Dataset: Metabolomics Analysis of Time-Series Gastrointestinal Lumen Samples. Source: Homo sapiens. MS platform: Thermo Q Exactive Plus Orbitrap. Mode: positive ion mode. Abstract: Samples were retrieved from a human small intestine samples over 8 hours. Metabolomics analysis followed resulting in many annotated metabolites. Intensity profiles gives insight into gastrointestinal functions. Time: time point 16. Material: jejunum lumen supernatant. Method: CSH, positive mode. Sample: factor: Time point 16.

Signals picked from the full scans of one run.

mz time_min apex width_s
1373.286 10.95 1.4e5 2
535.457 10.95 1.3e5 2
310.239 10.95 1.2e5 3
223.218 10.95 1.2e5 2
214.147 10.95 8.1e5 11
350.255 10.95 1.5e5 8
233.123 10.95 1.2e5 3
196.160 10.96 1.4e5 5
214.035 10.98 7.8e5 5
369.353 10.98 4.3e5 4
668.636 10.98 1.6e5 2
850.789 10.98 1.4e5 4
1499.410 10.98 1.3e5 3
472.438 10.98 1.3e5 4
301.196 10.98 4.0e5 124
1338.207 10.98 1.6e5 3
156.139 10.99 1.4e5 2
422.328 11.00 2.0e5 13
213.228 11.00 1.8e5 4
881.761 11.00 1.4e5 4
198.958 11.00 1.2e5 4
1339.210 11.01 1.7e5 4
378.300 11.01 1.2e5 4
139.124 11.01 7.9e5 19
673.593 11.01 3.5e5 3
907.776 11.01 1.5e5 3
760.826 11.01 1.3e5 6
1364.224 11.01 1.3e5 2
232.115 11.01 1.2e5 20
730.601 11.01 1.2e5 5
150.027 11.02 2.7e5 41
786.842 11.02 1.4e5 8
478.846 11.03 1.7e5 45
196.181 11.03 1.6e5 11
284.911 11.03 1.4e5 10
159.027 11.04 1.7e5 5
214.030 11.06 6.0e5 4
196.159 11.06 1.5e5 3
173.079 11.06 1.5e5 5
321.261 11.06 1.3e5 2
140.069 11.06 1.2e5 2
803.546 11.07 2.3e5 7
352.247 11.07 1.2e5 3
252.047 11.07 1.8e5 5
214.065 11.08 1.9e5 9
304.262 11.08 1.5e5 8
258.151 11.09 1.8e5 10
236.169 11.10 1.7e5 4
478.371 11.10 1.3e5 12
214.113 11.12 2.3e5 12
877.802 11.12 2.2e5 5
409.385 11.12 1.9e5 3
142.004 11.13 4.1e5 6
896.850 11.13 2.5e5 4
214.068 11.13 2.0e5 3
214.149 11.14 7.8e5 6
925.900 11.14 2.5e5 5
890.766 11.15 5.9e5 6
214.036 11.15 5.1e5 4
868.830 11.15 2.6e5 4
873.785 11.15 1.9e5 4
310.239 11.15 1.3e5 3
1265.070 11.15 1.2e5 6
220.052 11.16 1.5e5 11
423.400 11.16 2.3e5 6
142.160 11.16 1.2e5 4
218.152 11.17 1.3e5 4
214.054 11.17 1.2e5 4
727.639 11.18 2.3e5 6
178.123 11.18 1.1e5 2
178.135 11.19 1.5e5 4
682.809 11.19 1.2e5 5
214.071 11.20 3.4e5 45
366.375 11.20 1.7e5 2
159.027 11.20 1.6e5 12
160.015 11.20 1.3e5 4
158.020 11.20 1.2e5 4
196.120 11.20 1.2e5 10
760.826 11.21 1.5e5 8
734.826 11.21 1.2e5 5
469.330 11.23 1.4e5 5
598.851 11.23 3.6e5 118
436.328 11.23 2.5e5 200
424.898 11.23 1.7e5 8
804.549 11.23 1.6e5 4
321.261 11.23 1.4e5 2
360.325 11.23 1.4e5 2
196.162 11.23 1.3e5 5
369.351 11.23 1.1e5 4
139.124 11.24 8.4e5 8
556.862 11.24 2.6e5 39
410.858 11.24 2.0e5 6
237.077 11.24 1.8e5 5
431.919 11.24 1.3e5 5
214.036 11.26 6.3e5 2
302.142 11.26 1.4e5 6
803.546 11.26 2.5e5 17
173.079 11.26 1.8e5 10
227.207 11.26 1.6e5 2
857.761 11.27 5.6e5 4
852.805 11.27 3.8e5 5
430.245 11.27 2.3e5 14
873.735 11.27 1.8e5 2
257.169 11.27 1.6e5 2
214.120 11.27 1.4e5 6
666.838 11.28 1.3e5 4
214.068 11.29 2.2e5 5
534.875 11.29 1.5e5 8
159.027 11.30 1.7e5 19
214.146 11.31 7.8e5 10
142.997 11.31 3.4e5 157
214.113 11.31 1.7e5 3
447.906 11.31 1.2e5 4
278.249 11.31 1.1e5 4
334.237 11.32 1.7e5 11
228.234 11.33 1.2e5 6
139.124 11.34 8.0e5 5
608.879 11.34 6.1e5 179
398.386 11.34 1.4e5 2
183.195 11.34 1.3e5 4
180.160 11.34 1.3e5 2
692.837 11.35 2.2e5 63
196.160 11.35 1.6e5 4
760.826 11.36 1.4e5 3
214.110 11.38 3.3e5 7
215.106 11.38 1.2e5 3
252.047 11.38 1.6e5 6
142.004 11.39 4.2e5 16
466.887 11.39 1.7e5 3
214.116 11.39 1.7e5 5
214.061 11.39 1.4e5 4
214.147 11.41 7.9e5 6
268.228 11.41 1.3e5 3
304.262 11.41 1.9e5 5
534.875 11.41 1.4e5 6
196.220 11.41 1.2e5 8
198.178 11.42 3.4e5 19
381.300 11.42 1.2e5 2
420.887 11.44 6.2e5 213
150.027 11.44 3.1e5 11
854.830 11.44 1.4e5 5
409.385 11.44 1.2e5 3
214.031 11.45 5.8e5 5
450.359 11.45 3.3e5 50
1118.922 11.45 1.5e5 2
458.422 11.45 1.4e5 4
214.071 11.46 3.7e5 28
431.919 11.46 1.3e5 8
214.033 11.47 8.4e5 8
214.113 11.47 2.4e5 7
291.244 11.47 2.1e5 4
138.128 11.47 1.9e5 24
278.894 11.47 1.2e5 3
1432.289 11.47 5.5e5 5
1427.331 11.47 1.8e5 1
180.103 11.47 1.2e5 4
480.843 11.47 1.2e5 5
139.124 11.48 8.0e5 14
352.899 11.48 4.9e5 270
743.614 11.48 4.1e5 6
750.716 11.48 3.7e5 5
186.222 11.48 2.1e5 54
372.048 11.48 1.3e5 3
806.779 11.48 1.2e5 3
142.004 11.49 4.5e5 3
196.160 11.49 1.7e5 9
718.855 11.49 1.3e5 6
369.353 11.50 1.2e5 5
488.874 11.51 4.6e5 163
422.884 11.51 2.3e5 10
744.855 11.51 1.9e5 18
490.872 11.51 1.6e5 4
1117.918 11.51 1.4e5 6
196.162 11.51 1.3e5 4
624.850 11.51 1.2e5 3
216.924 11.51 7.5e5 303
540.892 11.51 7.0e5 184
214.106 11.51 5.5e5 73
744.617 11.51 2.1e5 6
600.848 11.51 1.4e5 4
786.843 11.52 1.5e5 7
172.134 11.52 1.2e5 6
213.228 11.53 2.1e5 10
214.958 11.53 1.9e5 7
334.237 11.53 1.8e5 11
682.808 11.53 1.2e5 8
227.956 11.53 1.2e5 4
435.323 11.54 8.8e5 135
227.207 11.54 1.4e5 9
142.004 11.55 3.9e5 5
566.891 11.56 1.8e5 16
546.833 11.57 1.5e5 4
200.193 11.57 2.0e5 13
214.035 11.60 7.8e5 8
530.863 11.60 2.8e5 38
220.935 11.60 1.9e5 3
498.903 11.61 3.3e5 107
880.835 11.61 2.2e5 4
885.791 11.61 1.6e5 4
252.047 11.63 1.9e5 11
218.921 11.64 2.6e5 250
140.998 11.64 1.2e5 19
854.831 11.65 1.4e5 6
197.168 11.65 1.3e5 14
142.004 11.66 4.1e5 5
258.151 11.66 1.8e5 15
173.079 11.66 1.8e5 13
472.904 11.66 7.2e5 209
702.866 11.66 1.9e5 9
159.027 11.66 1.5e5 15
225.210 11.67 4.4e5 202
198.178 11.67 3.0e5 15
803.547 11.67 2.9e5 13
352.247 11.67 1.7e5 5
378.300 11.68 1.4e5 4
466.887 11.68 1.3e5 12
188.055 11.69 3.8e5 342
336.252 11.69 3.7e5 34
449.339 11.69 3.0e5 39
239.226 11.69 2.9e5 18
211.194 11.69 2.4e5 19
139.124 11.70 8.6e5 7
676.867 11.70 2.8e5 102
217.106 11.70 2.3e5 23
196.181 11.70 1.7e5 15
227.207 11.70 1.6e5 5
399.396 11.71 1.7e5 9
156.139 11.71 1.5e5 2
379.918 11.71 1.2e5 6
354.896 11.72 1.9e5 3
160.015 11.72 1.4e5 13
214.149 11.75 7.5e5 4
172.207 11.75 3.5e5 203
1063.958 11.75 1.9e5 4
243.943 11.75 1.4e5 4
214.035 11.76 8.5e5 10
1120.937 11.76 1.7e5 2
481.401 11.76 1.4e5 3
135.102 11.77 5.3e5 51
196.120 11.77 1.3e5 4
588.821 11.77 1.2e5 4
663.456 11.77 1.2e5 3
294.940 11.78 4.3e5 237
218.085 11.78 1.9e5 19
302.142 11.78 1.2e5 5
170.028 11.78 1.2e5 3
158.965 11.78 4.7e5 199
458.422 11.78 1.2e5 4
1059.004 11.79 5.1e5 5
198.178 11.79 3.2e5 2
339.347 11.79 1.7e5 5
391.256 11.79 1.7e5 5
388.344 11.79 1.5e5 2
214.110 11.80 3.2e5 9
194.118 11.81 1.8e5 4
145.102 11.81 4.6e5 4
298.275 11.81 3.5e5 53
301.290 11.81 3.4e5 2
167.035 11.81 3.0e5 4
271.243 11.81 2.6e5 4
766.747 11.81 2.6e5 2
738.710 11.81 2.5e5 5
193.196 11.81 2.5e5 4
350.255 11.81 2.4e5 15
148.121 11.81 2.3e5 4
297.263 11.81 2.3e5 9
214.117 11.81 2.3e5 7
142.004 11.82 5.7e5 6
796.786 11.82 3.8e5 2
159.042 11.82 2.8e5 4
357.835 11.82 2.7e5 4
159.260 11.83 6.2e5 4
358.085 11.83 3.7e5 4
725.057 11.83 3.7e5 4
370.487 11.83 2.9e5 5
750.715 11.83 2.6e5 4
140.998 11.83 1.6e5 10
780.762 11.84 8.6e5 4
133.102 11.84 8.5e5 4
181.422 11.84 8.3e5 4
233.227 11.84 8.1e5 4
247.243 11.84 8.0e5 4
279.160 11.84 7.5e5 53
447.348 11.84 7.4e5 8
273.259 11.84 6.8e5 4
215.180 11.84 6.7e5 4
751.712 11.84 5.8e5 4
217.196 11.84 5.7e5 4
188.055 11.84 5.4e5 3
181.427 11.84 5.3e5 4
131.086 11.84 5.2e5 2
163.149 11.84 4.7e5 2
313.290 11.84 4.6e5 5
245.227 11.84 4.5e5 4
285.259 11.84 4.2e5 4
159.117 11.84 4.1e5 3
386.380 11.84 4.1e5 4
737.698 11.84 3.9e5 3
261.259 11.84 3.7e5 4
159.153 11.84 3.3e5 4
128.062 11.84 3.2e5 3
159.265 11.84 1.9e5 4
121.102 11.84 1.8e5 3
179.180 11.84 1.7e5 4
129.070 11.84 1.7e5 4
231.211 11.84 1.5e5 2
219.211 11.84 8.3e5 4
189.164 11.84 7.9e5 4
236.169 11.84 5.9e5 4
201.165 11.84 5.2e5 3
205.196 11.84 4.9e5 4
187.149 11.84 2.1e5 4
392.274 11.84 2.0e5 2
367.337 11.84 1.7e5 4
139.123 11.86 8.9e5 10
121.029 11.86 1.3e5 8
745.629 11.86 5.3e5 11
781.766 11.86 4.6e5 5
732.664 11.86 2.7e5 7
288.923 11.88 2.5e5 11
195.123 11.89 1.9e5 16
334.237 11.89 1.5e5 7
220.935 11.89 1.5e5 1
419.317 11.89 1.3e5 5
151.097 11.89 1.7e5 5
744.854 11.91 2.0e5 3
215.036 11.91 1.2e5 2
702.865 11.91 1.1e5 7
429.242 11.92 3.7e5 13
498.903 11.92 2.6e5 11
220.052 11.92 2.1e5 5
422.328 11.92 1.8e5 7
676.866 11.92 1.7e5 7
608.879 11.92 4.2e5 13
692.837 11.93 2.1e5 5
908.869 11.94 2.9e5 3
318.242 11.94 2.7e5 15
743.670 11.94 1.6e5 2
566.891 11.94 1.5e5 5
371.366 11.94 1.5e5 2
803.547 11.94 1.4e5 3
732.673 11.94 1.3e5 2
469.331 11.94 1.2e5 11
447.906 11.94 1.1e5 3
144.175 11.95 3.3e5 10
158.020 11.95 1.4e5 3
252.047 11.95 1.2e5 12
196.159 11.95 1.5e5 5
431.919 11.95 1.2e5 4
214.031 11.97 8.1e5 13
356.911 11.97 1.1e5 6
198.178 11.98 3.3e5 11
214.958 11.98 2.0e5 9
213.229 11.98 1.9e5 5
292.228 11.98 1.5e5 4
140.998 11.98 1.2e5 3
258.151 11.99 1.3e5 8
1132.024 12.00 3.9e5 3
490.871 12.00 1.8e5 2
359.328 12.00 1.2e5 5
187.062 12.01 3.2e5 25
214.068 12.01 2.3e5 6
214.150 12.01 6.9e5 5
663.456 12.01 1.2e5 6
164.137 12.02 1.2e5 12
140.127 12.02 1.2e5 8
284.296 12.02 1.2e5 2
535.457 12.03 1.4e5 2
451.363 12.03 1.3e5 5
409.384 12.04 4.7e5 3
752.730 12.04 2.9e5 3
757.686 12.04 2.2e5 4
217.098 12.04 1.2e5 7
366.375 12.04 2.0e5 7
278.249 12.04 1.5e5 3
122.097 12.04 1.1e5 8
341.318 12.06 1.5e5 5
614.821 12.06 1.2e5 13
465.379 12.06 7.6e5 50
320.257 12.06 4.7e5 25
438.350 12.06 3.1e5 24
339.346 12.06 2.8e5 4
304.262 12.06 1.9e5 2
624.850 12.06 1.3e5 6
478.431 12.06 1.2e5 7
457.438 12.06 1.2e5 3
125.108 12.07 7.4e5 59
534.454 12.07 4.1e5 42
548.469 12.07 3.0e5 5
210.059 12.07 1.6e5 5
352.247 12.07 1.2e5 3
481.400 12.08 1.4e5 5
760.828 12.09 2.3e5 3
468.816 12.09 1.2e5 3
214.147 12.09 8.9e5 28
259.148 12.09 3.8e5 46
480.842 12.09 1.5e5 3
198.197 12.09 1.4e5 3
536.804 12.09 1.3e5 5
158.063 12.09 1.2e5 12
